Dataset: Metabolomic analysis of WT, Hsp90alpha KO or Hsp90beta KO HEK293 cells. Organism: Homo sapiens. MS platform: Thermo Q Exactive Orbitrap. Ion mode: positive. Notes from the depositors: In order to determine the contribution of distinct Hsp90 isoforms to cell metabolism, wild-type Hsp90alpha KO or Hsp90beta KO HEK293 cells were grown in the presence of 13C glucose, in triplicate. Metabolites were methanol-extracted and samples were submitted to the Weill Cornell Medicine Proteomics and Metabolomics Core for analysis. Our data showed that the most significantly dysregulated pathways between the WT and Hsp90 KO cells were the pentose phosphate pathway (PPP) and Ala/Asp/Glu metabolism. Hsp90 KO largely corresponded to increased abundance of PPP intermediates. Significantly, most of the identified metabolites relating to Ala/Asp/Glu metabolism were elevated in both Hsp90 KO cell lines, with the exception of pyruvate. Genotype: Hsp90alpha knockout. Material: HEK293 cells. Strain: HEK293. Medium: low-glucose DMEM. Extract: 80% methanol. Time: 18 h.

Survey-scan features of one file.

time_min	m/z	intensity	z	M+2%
6.79	84.112	4.4e4	-	-
6.79	261.043	4.1e4	-	-
6.79	142.086	3.6e4	-	-
6.81	364.151	2.5e5	1	-
6.81	207.040	8.5e4	-	-
6.81	175.108	8.3e4	-	-
6.81	476.201	7.7e4	-	-
6.81	454.219	6.6e4	-	-
6.81	102.032	6.2e4	-	-
6.83	118.082	2.9e5	-	-
6.83	185.058	2.2e5	-	-
6.83	225.029	1.0e5	-	-
6.83	70.128	5.1e4	-	-
6.83	210.095	5.0e4	-	-
6.83	229.022	4.1e4	-	-
6.83	460.224	4.1e4	-	-
6.83	133.063	4.0e4	-	-
6.83	168.801	3.1e4	-	-
6.83	952.178	3.0e4	-	-
6.85	156.042	2.3e5	-	-
6.85	134.027	1.3e5	-	-
6.85	303.191	7.8e4	-	-
6.85	275.123	7.8e4	-	-
6.85	148.769	7.4e4	-	-
6.85	132.134	5.4e4	-	-
6.85	309.051	5.3e4	-	-
6.85	255.145	4.6e4	-	-
6.85	253.056	3.6e4	-	-
6.85	145.097	3.3e4	-	-
6.87	293.078	2.2e5	-	-
6.87	322.040	7.9e4	-	-
6.87	192.102	7.3e4	-	-
6.87	445.125	6.3e4	-	-
6.87	124.024	4.4e4	-	-
6.87	152.056	3.7e4	-	-
6.87	128.954	3.7e4	-	-
6.89	209.092	3.8e5	-	-
6.89	119.083	1.5e5	-	-
6.89	192.065	6.8e4	-	-
6.89	124.039	5.9e4	-	-
6.89	408.148	5.8e4	-	-
6.89	327.077	4.7e4	-	-
6.89	151.086	4.5e4	-	-
6.89	181.094	3.5e4	-	-
6.89	94.065	3.4e4	-	-
6.91	423.143	9.6e4	-	-
6.91	257.074	8.5e4	-	-
6.91	340.068	6.9e4	-	-
6.91	275.108	3.5e4	-	-
6.91	242.053	3.4e4	-	-
6.91	329.159	3.1e4	-	-
6.91	169.079	3.1e4	-	-
6.93	297.090	8.3e4	-	-
6.93	740.249	6.4e4	-	-
6.93	118.093	5.7e4	-	-
6.93	280.055	5.2e4	-	-
6.93	283.114	5.0e4	-	-
6.93	237.196	4.2e4	-	-
6.93	417.157	4.0e4	-	-
6.93	407.165	3.6e4	-	-
6.93	506.177	3.6e4	-	-
6.93	375.179	3.5e4	-	-
6.93	127.050	3.4e4	-	-
6.93	199.180	3.3e4	-	-
6.93	273.101	3.2e4	-	-
6.95	499.156	2.4e5	1	-
6.95	359.178	1.5e5	-	-
6.95	118.122	6.7e4	-	-
6.95	243.097	6.4e4	-	-
6.95	300.094	5.9e4	-	-
6.95	718.266	5.9e4	-	-
6.95	159.027	5.7e4	-	-
6.95	362.058	5.3e4	-	-
6.95	146.019	5.0e4	-	-
6.95	559.150	4.5e4	-	-
6.95	300.058	3.9e4	-	-
6.95	191.128	3.2e4	-	-
6.97	332.096	2.8e5	-	-
6.97	461.196	1.2e5	1	-
6.97	294.080	1.2e5	-	-
6.97	510.180	1.0e5	-	-
6.97	312.060	9.8e4	-	-
6.97	453.187	8.7e4	-	-
6.97	337.113	8.2e4	-	-
6.97	128.107	6.9e4	-	-
6.97	158.096	5.0e4	-	-
6.97	646.217	4.1e4	-	-
6.97	652.233	4.1e4	-	-
6.97	125.107	3.7e4	-	-
6.97	696.285	3.7e4	-	-
6.97	724.282	3.2e4	-	-
6.99	184.097	3.7e5	1	-
6.99	274.104	2.3e5	-	-
6.99	505.174	1.8e5	-	-
6.99	454.185	8.1e4	-	-
6.99	97.076	6.0e4	-	-
6.99	221.092	5.5e4	-	-
6.99	149.091	5.3e4	-	-
6.99	138.043	4.7e4	-	-
6.99	340.117	4.0e4	-	-
7.01	373.181	3.1e5	1	-
7.01	295.083	9.0e4	-	-
7.01	272.099	7.2e4	-	-
7.01	400.182	6.1e4	-	-
7.01	558.200	5.8e4	-	-
7.03	132.110	2.8e5	-	-
7.03	411.141	2.1e5	1	-
7.03	221.115	1.0e5	-	-
7.03	406.810	8.7e4	-	-
7.03	349.059	7.3e4	-	-
7.03	137.071	6.9e4	-	-
7.03	174.112	6.8e4	-	-
7.03	188.128	6.4e4	-	-
7.03	172.169	6.0e4	-	-
7.03	75.031	5.2e4	-	-
7.03	207.078	4.8e4	-	-
7.03	70.129	4.3e4	-	-
7.03	87.093	2.9e4	-	-
7.05	292.073	2.4e5	-	-
7.05	395.163	1.2e5	-	-
7.05	351.212	9.4e4	-	-
7.05	406.834	8.5e4	-	-
7.05	144.065	6.2e4	-	-
7.05	358.701	5.4e4	-	-
7.05	333.099	4.7e4	-	-
7.05	93.055	4.0e4	-	-
7.07	134.108	4.0e5	1	-
7.07	248.149	3.8e5	1	-
7.07	416.260	3.0e5	1	-
7.07	305.124	3.0e5	1	-
7.07	432.238	2.8e5	1	-
7.07	326.192	1.4e5	1	-
7.07	713.969	9.2e4	-	-
7.07	301.143	8.9e4	-	-
7.07	174.124	6.9e4	-	-
7.07	210.196	5.9e4	-	-
7.07	83.034	4.5e4	-	-
7.07	82.065	3.2e4	-	-
7.09	345.187	1.5e5	1	-
7.09	131.110	8.6e4	-	-
7.09	87.986	6.4e4	-	-
7.09	476.166	6.2e4	-	-
7.09	217.092	5.6e4	-	-
7.09	365.155	5.5e4	-	-
7.09	542.222	5.0e4	-	-
7.09	366.690	2.9e4	-	-
7.11	361.164	2.4e5	1	-
7.11	132.111	2.3e5	-	-
7.11	116.107	1.4e5	-	-
7.11	227.918	1.1e5	-	-
7.11	438.242	1.0e5	1	-
7.11	214.091	8.2e4	-	-
7.11	230.069	5.1e4	-	-
7.11	168.077	4.7e4	-	-
7.11	564.217	4.6e4	-	-
7.11	346.161	4.6e4	-	-
7.13	84.081	1.8e5	-	-
7.13	301.107	9.8e4	-	-
7.13	476.201	7.9e4	-	-
7.13	454.219	7.7e4	-	-
7.13	225.029	7.6e4	-	-
7.13	389.123	6.7e4	-	-
7.13	87.093	4.9e4	-	-
7.13	226.047	4.4e4	-	-
7.15	342.133	1.9e5	-	-
7.15	329.142	6.9e4	-	-
7.15	177.069	6.3e4	-	-
7.15	176.091	5.9e4	-	-
7.15	416.224	5.9e4	-	-
7.15	180.077	5.6e4	-	-
7.15	411.104	5.0e4	-	-
7.15	169.079	4.5e4	-	-
7.15	367.168	3.5e4	-	-
7.17	162.076	3.9e5	-	-
7.17	176.029	3.1e5	-	-
7.17	364.115	8.7e4	-	-
7.17	158.081	7.2e4	-	-
7.17	138.066	6.3e4	-	-
7.17	161.091	6.1e4	-	-
7.17	179.102	5.9e4	-	-
7.17	460.224	5.6e4	-	-
7.17	395.139	5.5e4	-	-
7.17	250.155	3.7e4	-	-
7.19	383.146	7.2e4	-	-
7.19	155.081	4.7e4	-	-
7.19	159.157	4.4e4	-	-
7.19	407.223	4.3e4	-	-
7.19	127.050	3.6e4	-	-
7.19	140.082	3.5e4	-	-
7.19	233.988	3.1e4	-	-
7.22	132.119	5.4e4	-	-
7.22	423.201	5.1e4	-	-
7.22	148.060	3.0e4	-	-
7.24	160.108	1.5e5	-	-
7.24	262.059	9.9e4	-	-
7.24	186.038	6.1e4	-	-
7.24	333.133	5.0e4	-	-
7.24	221.033	4.6e4	-	-
7.24	252.065	4.1e4	-	-
7.24	405.127	3.9e4	-	-
7.24	105.074	3.3e4	-	-
7.24	182.092	2.9e4	-	-
7.24	261.043	2.9e4	-	-
7.26	190.014	8.7e4	-	-
7.26	164.056	5.3e4	-	-
7.26	205.056	4.8e4	-	-
7.26	202.122	4.6e4	-	-
7.26	321.109	3.5e4	-	-
7.28	211.996	1.8e5	-	-
7.28	277.100	9.8e4	-	-
7.28	334.054	4.2e4	-	-
7.28	234.024	4.1e4	-	-
7.28	288.032	3.6e4	-	-
7.28	216.058	3.6e4	-	-
7.28	132.116	3.2e4	-	-
7.30	138.055	1.9e5	-	-
7.30	146.081	1.3e5	-	-
7.30	236.050	1.3e5	-	-
7.30	168.063	5.5e4	-	-
7.32	104.992	1.2e5	-	-
7.32	128.954	1.0e5	-	-
7.32	175.108	7.1e4	-	-
7.34	374.138	6.4e4	-	-
7.34	396.120	3.7e4	-	-
7.34	262.981	3.3e4	-	-
7.36	196.058	9.9e4	-	-
7.36	394.104	3.3e4	-	-
7.38	156.065	8.3e4	-	-
7.38	174.076	8.1e4	-	-
7.38	128.143	3.1e4	-	-
7.38	325.046	3.0e4	-	-
7.40	303.065	1.1e5	-	-
7.40	360.126	6.9e4	-	-
7.40	199.039	5.7e4	-	-
7.40	146.019	5.2e4	-	-
7.40	447.133	4.6e4	-	-
7.40	222.112	3.8e4	-	-
7.40	126.091	3.4e4	-	-
7.40	187.116	3.0e4	-	-
7.42	170.117	1.4e5	-	-
7.42	282.164	8.8e4	-	-
7.42	287.087	3.6e4	-	-
7.42	284.070	3.5e4	-	-
7.42	382.108	3.1e4	-	-
7.42	344.091	3.0e4	-	-
7.44	80.049	3.9e5	-	-
7.44	194.084	1.0e5	-	-
7.44	245.017	6.4e4	-	-
7.44	160.076	4.8e4	-	-
7.44	188.062	4.3e4	-	-
7.44	140.969	4.0e4	-	-
7.44	98.975	3.3e4	-	-
7.44	250.099	3.2e4	-	-
7.44	242.006	3.0e4	-	-
7.46	334.159	3.8e5	1	-
7.46	146.060	3.8e5	1	-
7.46	356.141	3.7e5	1	-
7.46	144.081	2.0e5	-	-
7.46	132.081	1.5e5	-	-
7.46	214.064	8.0e4	-	-
7.46	475.132	4.6e4	-	-
7.46	143.073	4.1e4	-	-
7.46	128.143	4.0e4	-	-
7.46	185.092	3.9e4	-	-
7.46	469.115	3.9e4	-	-
7.46	236.073	3.9e4	-	-
7.46	290.134	3.9e4	-	-
7.46	204.087	3.8e4	-	-
7.46	140.107	3.8e4	-	-
7.46	260.053	3.4e4	-	-
7.46	378.123	3.3e4	-	-
7.46	246.095	3.2e4	-	-
7.46	223.035	3.1e4	-	-
7.46	155.118	3.0e4	-	-
7.46	452.173	2.9e4	-	-
7.46	265.034	2.8e4	-	-
7.49	392.094	3.3e5	1	-
7.49	150.063	2.6e5	-	-
7.49	243.053	1.5e5	-	-
7.49	414.076	1.4e5	1	-
7.49	275.123	1.2e5	-	-
7.49	244.092	1.0e5	-	-
7.49	350.120	9.5e4	-	-
7.49	213.123	9.0e4	-	-
7.49	112.050	8.1e4	-	-
7.49	596.184	7.1e4	-	-
7.49	130.065	7.0e4	-	-
7.49	172.040	6.6e4	-	-
7.49	409.186	4.8e4	-	-
7.49	376.117	4.7e4	-	-
7.49	215.113	3.9e4	-	-
7.49	173.092	3.7e4	-	-
7.49	301.178	3.5e4	-	-
7.49	276.144	3.5e4	-	-
7.49	580.207	3.4e4	-	-
7.49	151.086	3.3e4	-	-
7.49	427.124	3.3e4	-	-
7.49	312.116	3.2e4	-	-
7.49	212.103	3.1e4	-	-
7.49	133.036	3.1e4	-	-
7.49	299.171	3.1e4	-	-
7.49	185.165	3.0e4	-	-
7.51	244.079	1.9e5	-	-
7.51	102.055	1.8e5	-	-
7.51	541.145	1.7e5	1	-
7.51	170.060	1.7e5	-	-
7.51	266.074	1.5e5	-	-
7.51	297.105	1.5e5	-	-
7.51	378.082	1.5e5	1	-
7.51	486.107	1.5e5	1	-
7.51	294.154	1.4e5	1	-
7.51	204.134	1.1e5	-	-
7.51	250.051	1.1e5	-	-
7.51	328.138	8.7e4	-	-
7.51	525.168	7.5e4	-	-
7.51	563.127	6.6e4	-	-
7.51	444.195	6.1e4	-	-
7.51	371.192	5.5e4	-	-
7.51	530.070	5.4e4	-	-
7.51	398.099	5.1e4	-	-
7.51	201.123	4.9e4	-	-
7.51	208.064	4.6e4	-	-
7.51	167.081	4.5e4	-	-
7.51	397.077	4.0e4	-	-
7.51	618.166	3.8e4	-	-
7.51	164.143	3.7e4	-	-
7.51	269.124	3.6e4	-	-
7.51	191.164	3.4e4	-	-
7.51	172.116	3.2e4	-	-
7.51	169.133	3.1e4	-	-
7.51	360.041	3.1e4	-	-
7.53	151.058	4.0e5	-	-
7.53	270.058	2.1e5	-	-
7.53	151.055	2.0e5	-	-
7.53	154.071	1.2e5	-	-
7.53	321.078	1.2e5	-	-
7.53	199.001	1.0e5	-	-
7.53	206.094	8.0e4	-	-
7.53	156.077	7.7e4	-	-
7.53	420.093	6.7e4	-	-
7.53	134.031	6.5e4	-	-
7.53	422.212	5.6e4	-	-
7.53	166.054	5.4e4	-	-
7.53	585.109	4.9e4	-	-
7.53	118.065	4.9e4	-	-
7.53	191.085	4.7e4	-	-
7.53	131.081	4.3e4	-	-
7.53	229.031	3.8e4	-	-
7.53	171.942	3.7e4	-	-
7.53	227.113	3.2e4	-	-
7.53	257.113	3.1e4	-	-
7.53	114.532	2.9e4	-	-
7.55	337.056	3.9e5	1	15
7.55	289.052	2.2e5	1	-
7.55	221.092	1.4e5	-	-
7.55	248.026	1.2e5	-	-
7.55	470.130	1.1e5	1	-
7.55	316.136	9.2e4	-	-
7.55	343.060	8.8e4	-	-
7.55	148.043	6.6e4	-	-
7.55	508.089	6.6e4	-	-
7.55	547.150	3.9e4	-	-
7.55	273.075	3.9e4	-	-
7.55	203.223	3.4e4	-	-
7.55	140.071	3.2e4	-	-
7.55	175.086	3.2e4	-	-
7.55	367.197	2.9e4	-	-
7.55	181.015	2.9e4	-	-
7.57	322.156	3.7e5	1	-
7.57	150.052	3.4e5	-	-
7.57	359.038	2.6e5	-	-
7.57	365.055	8.5e4	-	-
7.57	203.081	5.1e4	-	-
7.57	149.091	4.4e4	-	-
7.57	492.111	3.9e4	-	-
7.57	261.121	3.5e4	-	-
7.57	168.065	3.5e4	-	-
7.57	152.047	3.1e4	-	-
7.57	146.117	3.0e4	-	-
7.59	232.049	1.7e5	-	-
7.59	158.117	8.0e4	-	-
7.59	174.038	5.4e4	-	-
7.59	349.074	4.8e4	-	-
7.59	361.033	3.5e4	-	-
7.59	536.165	2.9e4	-	-
7.59	199.180	2.9e4	-	-
7.59	106.046	2.9e4	-	-
7.61	135.076	5.9e4	-	-
7.61	282.119	5.4e4	-	-
7.61	432.074	3.8e4	-	-
7.61	189.086	3.4e4	-	-
7.63	228.094	5.2e4	-	-
7.63	288.203	4.3e4	-	-
7.63	234.046	3.6e4	-	-
7.65	206.112	1.8e5	-	-
7.65	371.056	5.9e4	-	-
7.67	206.040	3.1e5	1	-
7.67	311.034	1.4e5	-	-
7.67	203.102	9.4e4	-	-
7.67	251.980	4.6e4	-	-
